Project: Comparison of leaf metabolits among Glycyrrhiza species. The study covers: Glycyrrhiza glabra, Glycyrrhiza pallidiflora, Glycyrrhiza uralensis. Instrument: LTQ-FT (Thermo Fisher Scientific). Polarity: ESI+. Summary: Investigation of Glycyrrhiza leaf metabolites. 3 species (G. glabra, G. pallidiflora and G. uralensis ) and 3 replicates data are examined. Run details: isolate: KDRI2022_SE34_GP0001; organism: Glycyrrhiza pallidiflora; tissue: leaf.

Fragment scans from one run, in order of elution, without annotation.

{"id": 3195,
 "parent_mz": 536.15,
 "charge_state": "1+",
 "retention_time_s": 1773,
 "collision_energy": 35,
 "masses": [518.10,500.13,470.09,482.13,428.24,446.15,452.22],
 "heights": [100,91,33,26,8,6,4]}

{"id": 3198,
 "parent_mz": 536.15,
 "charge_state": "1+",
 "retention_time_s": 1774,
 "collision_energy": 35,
 "masses": [518.10,500.11,470.14,482.12,428.15,446.12,452.11,469.42],
 "heights": [100,98,32,27,8,5,4,3]}

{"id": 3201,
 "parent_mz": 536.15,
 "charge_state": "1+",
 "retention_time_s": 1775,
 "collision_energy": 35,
 "masses": [518.09,500.11,470.15,482.13,428.21,446.16,452.15],
 "heights": [100,92,32,24,9,5,4]}

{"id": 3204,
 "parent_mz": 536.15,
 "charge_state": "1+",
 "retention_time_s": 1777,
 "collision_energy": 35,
 "masses": [518.07,500.12,470.14,482.11,428.23,446.26,452.13],
 "heights": [100,92,33,25,8,5,4]}

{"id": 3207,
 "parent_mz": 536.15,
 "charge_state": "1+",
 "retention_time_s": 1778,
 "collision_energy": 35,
 "masses": [518.05,500.13,470.09,482.10,428.12,446.10,452.23],
 "heights": [100,93,37,25,8,5,4]}

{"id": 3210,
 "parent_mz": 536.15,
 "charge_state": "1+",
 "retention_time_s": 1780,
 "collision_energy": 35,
 "masses": [518.06,500.13,470.11,482.19,428.12,446.15,452.10],
 "heights": [100,96,36,26,9,5,4]}

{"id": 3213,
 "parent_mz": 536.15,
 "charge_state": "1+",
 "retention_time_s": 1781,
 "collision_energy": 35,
 "masses": [518.09,500.10,470.10,482.14,428.12,446.22,452.24],
 "heights": [100,92,34,26,7,5,5]}

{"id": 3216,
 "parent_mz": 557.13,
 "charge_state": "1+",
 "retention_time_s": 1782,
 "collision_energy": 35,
 "masses": [539.16,521.12,497.12,479.15],
 "heights": [100,13,8,5]}

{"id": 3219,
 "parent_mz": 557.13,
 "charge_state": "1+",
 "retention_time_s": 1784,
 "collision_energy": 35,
 "masses": [539.13,521.16,497.22,479.09],
 "heights": [100,13,9,5]}

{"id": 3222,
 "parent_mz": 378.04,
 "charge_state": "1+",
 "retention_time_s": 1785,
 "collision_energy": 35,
 "masses": [309.96],
 "heights": [100]}

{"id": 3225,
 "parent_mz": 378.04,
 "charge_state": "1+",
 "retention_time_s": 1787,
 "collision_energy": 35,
 "masses": [309.98],
 "heights": [100]}

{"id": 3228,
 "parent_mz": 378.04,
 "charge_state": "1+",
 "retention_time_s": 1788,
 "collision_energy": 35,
 "masses": [309.98],
 "heights": [100]}

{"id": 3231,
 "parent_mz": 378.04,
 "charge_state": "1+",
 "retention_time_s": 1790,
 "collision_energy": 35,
 "masses": [309.96],
 "heights": [100]}

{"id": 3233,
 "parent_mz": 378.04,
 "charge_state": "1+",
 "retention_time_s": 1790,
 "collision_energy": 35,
 "masses": [310.01],
 "heights": [100]}

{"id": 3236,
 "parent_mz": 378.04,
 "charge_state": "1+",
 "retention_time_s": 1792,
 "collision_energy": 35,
 "masses": [309.98],
 "heights": [100]}

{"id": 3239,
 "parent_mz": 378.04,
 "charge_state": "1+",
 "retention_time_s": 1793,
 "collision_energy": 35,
 "masses": [309.95],
 "heights": [100]}

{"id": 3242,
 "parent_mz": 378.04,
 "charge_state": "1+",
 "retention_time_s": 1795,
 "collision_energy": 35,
 "masses": [309.97],
 "heights": [100]}

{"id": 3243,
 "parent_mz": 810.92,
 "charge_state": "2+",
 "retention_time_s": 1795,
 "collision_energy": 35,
 "masses": [736.56,680.04,1164.53,787.88,737.46,722.39,788.62,1165.54,665.86,793.14,1065.45,666.52,1221.56,723.11,727.72,681.05,801.77,1066.53,1222.52,994.44,308.25],
 "heights": [100,53,17,12,10,10,10,10,9,9,8,7,7,6,5,5,5,4,4,4,3]}

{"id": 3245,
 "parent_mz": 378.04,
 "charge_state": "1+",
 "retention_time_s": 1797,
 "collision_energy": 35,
 "masses": [309.97],
 "heights": [100]}

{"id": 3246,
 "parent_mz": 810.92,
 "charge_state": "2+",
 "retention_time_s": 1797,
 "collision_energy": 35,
 "masses": [736.63,679.85,680.49,788.11,1164.54,666.03,722.62,1165.59,1065.49,1221.54,793.37,727.69,801.70,1222.58,1066.50,994.42,792.76],
 "heights": [100,28,27,17,16,13,13,8,7,7,6,4,4,4,4,4,3]}

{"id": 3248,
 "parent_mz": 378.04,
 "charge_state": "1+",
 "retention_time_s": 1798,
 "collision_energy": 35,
 "masses": [309.97],
 "heights": [100]}

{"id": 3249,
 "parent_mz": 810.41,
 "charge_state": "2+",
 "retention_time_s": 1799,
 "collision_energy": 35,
 "masses": [736.57,679.80,680.47,788.12,1164.52,666.05,722.61,737.45,1165.55,1065.45,793.60,1221.57,1066.45,728.00,1222.58,801.71,792.86,994.40],
 "heights": [100,30,24,17,17,15,13,9,9,8,7,7,5,4,4,3,3,3]}

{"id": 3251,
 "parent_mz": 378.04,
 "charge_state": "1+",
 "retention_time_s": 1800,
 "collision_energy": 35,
 "masses": [309.96],
 "heights": [100]}

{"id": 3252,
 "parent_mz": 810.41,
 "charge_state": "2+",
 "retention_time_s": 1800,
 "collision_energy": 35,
 "masses": [736.54,680.04,1164.53,666.08,1165.53,737.41,787.95,788.59,722.39,793.72,1065.48,723.05,1221.54,681.01,727.69,1222.58,994.48,1066.54,801.63],
 "heights": [100,52,19,13,11,10,10,10,9,8,8,8,7,5,5,4,4,4,4]}

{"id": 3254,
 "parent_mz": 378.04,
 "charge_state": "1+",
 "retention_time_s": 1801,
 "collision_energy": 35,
 "masses": [309.98],
 "heights": [100]}

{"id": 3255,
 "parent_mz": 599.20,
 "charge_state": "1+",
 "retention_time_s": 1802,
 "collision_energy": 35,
 "masses": [580.99,563.16,461.09,437.10,527.06,537.36,545.26,478.99,350.25,497.26,555.24,485.05,371.19],
 "heights": [100,76,12,10,10,10,9,8,6,6,6,5,4]}

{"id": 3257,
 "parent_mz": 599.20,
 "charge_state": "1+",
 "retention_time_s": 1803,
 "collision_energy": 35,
 "masses": [581.02,563.11,461.11,527.21,545.14,479.14,515.08,497.18,485.23,555.38,437.08],
 "heights": [100,96,26,12,10,6,5,5,4,4,3]}

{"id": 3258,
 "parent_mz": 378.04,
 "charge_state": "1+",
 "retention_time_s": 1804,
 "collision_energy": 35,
 "masses": [309.95],
 "heights": [100]}

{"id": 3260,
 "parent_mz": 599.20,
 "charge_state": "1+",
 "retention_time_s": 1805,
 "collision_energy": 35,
 "masses": [581.06,563.08,461.08,527.12,545.05,479.10,515.12,485.15,437.21],
 "heights": [100,99,22,13,12,11,6,6,3]}

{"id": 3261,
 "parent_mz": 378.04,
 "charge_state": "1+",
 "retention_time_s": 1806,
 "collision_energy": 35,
 "masses": [309.97],
 "heights": [100]}

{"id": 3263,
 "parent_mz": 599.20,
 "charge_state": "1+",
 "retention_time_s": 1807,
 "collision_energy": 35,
 "masses": [563.13,581.09,461.14,527.10,545.15,479.05,497.21,514.96,485.18,437.27],
 "heights": [100,100,19,13,9,8,6,5,5,3]}

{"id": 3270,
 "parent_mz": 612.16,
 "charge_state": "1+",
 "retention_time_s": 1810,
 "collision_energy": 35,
 "masses": [303.09,304.11,465.08,466.15,450.24,449.24,399.24,398.28,448.20],
 "heights": [100,70,33,29,9,9,8,5,4]}

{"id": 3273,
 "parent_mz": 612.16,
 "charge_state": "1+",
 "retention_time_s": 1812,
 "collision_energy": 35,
 "masses": [303.13,304.20,466.11,465.07,450.20,449.35,399.24,398.22,448.15,397.23,579.28],
 "heights": [100,75,38,29,16,12,10,8,6,4,4]}

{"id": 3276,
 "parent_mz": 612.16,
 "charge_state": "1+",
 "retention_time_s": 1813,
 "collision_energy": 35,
 "masses": [303.12,304.11,466.10,465.04,450.15,449.18,399.26,398.36,448.15],
 "heights": [100,76,30,25,10,6,5,5,4]}

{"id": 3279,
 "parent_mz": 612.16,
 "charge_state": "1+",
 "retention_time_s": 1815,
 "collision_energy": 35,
 "masses": [303.08,304.08,466.03,465.06,450.21,449.20,399.29,448.19],
 "heights": [100,90,32,24,9,7,6,6]}

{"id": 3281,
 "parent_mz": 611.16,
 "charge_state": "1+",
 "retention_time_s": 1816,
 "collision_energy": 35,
 "masses": [303.07,465.00],
 "heights": [100,21]}

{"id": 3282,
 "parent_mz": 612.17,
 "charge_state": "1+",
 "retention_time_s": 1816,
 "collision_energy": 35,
 "masses": [303.05,304.09,465.04,465.99,450.14,449.12,447.35],
 "heights": [100,58,23,19,4,3,3]}

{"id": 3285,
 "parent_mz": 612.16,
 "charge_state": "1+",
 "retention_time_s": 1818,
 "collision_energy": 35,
 "masses": [303.13,304.21,466.11,465.07,450.06,399.30],
 "heights": [100,72,26,19,6,3]}

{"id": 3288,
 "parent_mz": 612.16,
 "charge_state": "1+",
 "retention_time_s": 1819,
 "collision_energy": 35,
 "masses": [303.08,304.17,465.05,466.04,450.22,449.11],
 "heights": [100,57,20,17,4,3]}

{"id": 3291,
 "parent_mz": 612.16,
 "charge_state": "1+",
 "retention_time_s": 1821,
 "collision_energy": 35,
 "masses": [303.10,304.07,466.13,465.06,450.20,399.27,449.10,448.20],
 "heights": [100,66,23,20,6,4,4,3]}

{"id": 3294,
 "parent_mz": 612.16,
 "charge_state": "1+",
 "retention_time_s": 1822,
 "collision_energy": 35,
 "masses": [303.08,304.12,465.04,466.02,450.17,449.13,399.31],
 "heights": [100,63,21,20,6,5,4]}

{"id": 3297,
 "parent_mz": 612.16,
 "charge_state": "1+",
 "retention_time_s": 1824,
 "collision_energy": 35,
 "masses": [303.11,304.11,465.01,466.06,450.15,449.17,448.14,398.38,399.26],
 "heights": [100,58,21,19,6,4,4,4,3]}

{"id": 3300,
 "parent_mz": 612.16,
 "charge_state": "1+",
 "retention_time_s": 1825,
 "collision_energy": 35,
 "masses": [303.09,304.09,465.02,466.01,450.17,449.24],
 "heights": [100,51,19,15,6,4]}

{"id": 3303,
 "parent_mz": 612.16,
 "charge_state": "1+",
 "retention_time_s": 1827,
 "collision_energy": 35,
 "masses": [304.07,303.09,466.11,450.22,465.05,399.34,449.23,398.25,579.18,448.21,397.27,400.20,195.06,594.22,437.24,369.19],
 "heights": [100,98,34,27,20,19,15,14,8,8,7,3,3,3,3,3]}

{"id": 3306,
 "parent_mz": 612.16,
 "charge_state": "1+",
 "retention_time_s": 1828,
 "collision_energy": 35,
 "masses": [303.09,304.10,465.05,466.05,450.18,399.24,449.17,398.23,579.34,397.24,448.17],
 "heights": [100,60,19,18,12,9,9,7,5,4,3]}

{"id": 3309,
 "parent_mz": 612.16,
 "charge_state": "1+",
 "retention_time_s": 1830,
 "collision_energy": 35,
 "masses": [303.08,304.09,450.26,466.09,399.30,449.35,398.31,465.06,579.21,397.26,448.30,451.32,195.07,438.23,400.32,594.27,367.31],
 "heights": [100,69,30,25,24,20,19,19,12,8,7,4,4,4,4,4,3]}

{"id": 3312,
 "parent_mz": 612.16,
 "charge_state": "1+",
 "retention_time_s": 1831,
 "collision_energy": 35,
 "masses": [450.18,304.14,303.10,399.25,398.28,449.24,466.11,579.29,397.30,448.19,465.07,594.24,438.20,400.32,593.44,195.16,451.18,366.27,437.24,236.23,370.23,369.23,196.18,578.57,367.22,368.28,365.32,197.15],
 "heights": [100,92,78,76,55,54,34,29,27,16,16,12,11,9,9,9,9,8,8,7,7,7,7,6,6,5,4,4]}

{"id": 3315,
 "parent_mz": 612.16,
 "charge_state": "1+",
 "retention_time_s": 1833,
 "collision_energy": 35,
 "masses": [450.21,399.25,398.34,449.22,304.12,303.13,397.21,579.30,448.17,466.12,451.29,438.32,400.22,594.25,367.29,195.11,370.22,369.21,437.23,580.37,196.08,366.26,368.30,465.07,578.52,237.25,593.26,365.41],
 "heights": [100,69,58,58,49,47,36,34,20,18,15,13,12,12,10,10,8,8,8,7,7,7,6,5,5,5,5,5]}

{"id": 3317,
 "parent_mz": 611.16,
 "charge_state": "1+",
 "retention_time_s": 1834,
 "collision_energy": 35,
 "masses": [303.08,449.22,398.25,397.24,448.23,464.99,578.27,450.21,399.25,366.24,437.20,195.10,369.18,579.37,436.22,593.18,368.22,365.21,196.07,236.24,237.28],
 "heights": [100,65,61,27,27,22,21,12,10,8,8,7,6,6,4,4,4,4,4,3,3]}

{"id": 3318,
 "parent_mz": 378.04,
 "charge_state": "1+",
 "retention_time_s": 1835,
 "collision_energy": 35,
 "masses": [309.96],
 "heights": [100]}

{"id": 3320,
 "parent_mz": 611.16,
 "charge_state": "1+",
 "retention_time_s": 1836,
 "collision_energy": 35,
 "masses": [303.11,449.23,398.27,397.25,448.24,465.04,578.23,450.21,195.05,366.29,437.20,369.27,399.29,579.28,365.23,436.20,196.06,593.24,236.23,368.22,237.25],
 "heights": [100,88,83,38,35,23,23,13,12,11,11,10,10,6,6,6,6,5,5,4,4]}
